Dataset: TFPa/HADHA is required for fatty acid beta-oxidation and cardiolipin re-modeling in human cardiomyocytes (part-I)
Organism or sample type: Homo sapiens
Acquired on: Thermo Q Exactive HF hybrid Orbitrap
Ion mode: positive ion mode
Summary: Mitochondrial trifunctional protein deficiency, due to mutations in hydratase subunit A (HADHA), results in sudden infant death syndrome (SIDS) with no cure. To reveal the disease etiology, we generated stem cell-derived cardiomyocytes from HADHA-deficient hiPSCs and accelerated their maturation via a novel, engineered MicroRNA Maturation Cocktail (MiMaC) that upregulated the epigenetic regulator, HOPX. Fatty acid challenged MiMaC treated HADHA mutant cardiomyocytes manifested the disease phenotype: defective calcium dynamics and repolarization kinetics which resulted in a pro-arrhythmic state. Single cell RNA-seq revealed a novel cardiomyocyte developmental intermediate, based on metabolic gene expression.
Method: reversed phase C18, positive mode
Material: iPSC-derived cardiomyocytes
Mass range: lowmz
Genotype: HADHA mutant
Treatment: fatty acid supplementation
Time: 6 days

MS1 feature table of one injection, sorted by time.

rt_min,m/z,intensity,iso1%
9.83,149.0164,2.6e5,-
9.83,130.1533,2.5e5,-
9.83,773.6632,2.5e5,-
9.83,823.7541,1.6e5,-
9.84,198.1768,2.9e5,-
9.85,794.7235,1.8e6,58
9.85,799.6788,8.2e5,60
9.85,214.0740,5.1e5,-
9.85,668.6551,2.4e5,-
9.85,847.7145,2.0e5,-
9.86,846.7110,2.1e5,-
9.86,827.8289,2.0e5,29
9.86,966.8474,2.0e5,-
9.86,304.2106,2.0e5,-
9.86,927.7414,1.9e6,66
9.86,825.8174,3.8e5,58
9.86,992.8646,3.2e5,80
9.86,917.6990,2.3e5,-
9.87,954.7601,6.0e5,33
9.87,943.7151,2.7e5,68
9.87,130.1662,2.4e5,-
9.87,1006.8785,1.8e5,71
9.88,948.8017,1.4e6,78
9.88,901.7257,1.3e6,67
9.88,897.7737,1.4e6,-
9.89,890.8167,2.5e5,80
9.89,210.0584,2.1e5,-
9.90,825.6945,1.2e6,63
9.90,196.1590,1.7e5,-
9.90,904.8319,1.7e5,-
9.91,323.1966,6.1e5,-
9.91,848.7634,5.8e5,-
9.91,196.1804,1.8e5,-
9.91,227.2065,1.6e5,-
9.92,214.1018,1.1e6,-
9.92,217.9675,1.8e5,-
9.93,849.7692,2.6e5,-
9.93,214.1450,1.9e5,-
9.94,867.6828,2.0e5,-
9.94,213.2290,2.0e5,-
9.94,214.9552,1.9e5,-
9.95,214.1120,1.7e5,-
9.96,195.1227,2.6e5,-
9.96,214.1483,2.5e5,-
9.96,214.0309,2.1e5,-
9.96,130.1538,2.4e5,-
9.98,196.1592,1.8e5,-
9.99,851.7101,1.6e6,66
9.99,216.9227,7.5e5,-
9.99,956.8640,3.3e5,61
9.99,916.8327,2.8e5,85
9.99,752.7126,2.7e5,54
9.99,757.6678,2.3e5,51
9.99,206.8940,1.9e5,-
9.99,901.8010,5.1e5,37
9.99,942.8485,4.5e5,68
9.99,493.4082,4.3e5,17
9.99,893.6999,3.0e5,71
9.99,928.8283,2.1e5,-
9.99,930.8482,2.0e5,-
9.99,663.4538,2.0e5,-
9.99,164.9300,1.7e5,-
10.01,214.0800,1.5e6,-
10.01,198.1768,3.3e5,-
10.01,214.0705,2.7e5,-
10.01,690.6190,2.1e5,-
10.01,213.2324,1.9e5,-
10.01,210.3121,1.7e5,-
10.01,217.9700,1.7e5,-
10.01,214.9516,1.9e5,-
10.02,695.5739,3.1e5,56
10.02,420.8850,1.6e5,-
10.03,369.3517,3.9e5,40
10.03,982.8796,3.1e5,55
10.03,164.9206,1.9e5,-
10.04,214.1087,2.8e5,-
10.04,716.6344,2.6e5,-
10.04,304.2111,2.3e5,-
10.05,277.9105,1.6e5,-
10.06,135.0838,5.6e5,-
10.06,1005.7879,2.0e5,74
10.07,922.7861,1.6e6,62
10.07,974.8173,1.0e6,71
10.07,1000.8330,4.3e5,81
10.07,1018.8786,1.7e5,82
10.08,948.8015,1.7e6,68
10.08,953.7571,1.0e6,78
10.08,927.7419,9.4e5,71
10.08,979.7729,5.8e5,64
10.08,750.5587,2.3e5,31
10.09,214.0671,2.2e5,-
10.09,682.6709,2.1e5,61
10.09,826.8205,2.7e5,-
10.11,969.8672,3.0e5,-
10.11,825.8171,2.8e5,-
10.11,130.1533,2.2e5,-
10.12,916.8332,2.6e5,69
10.12,820.7394,5.1e5,52
10.12,213.2303,1.9e5,-
10.12,214.9542,1.8e5,-
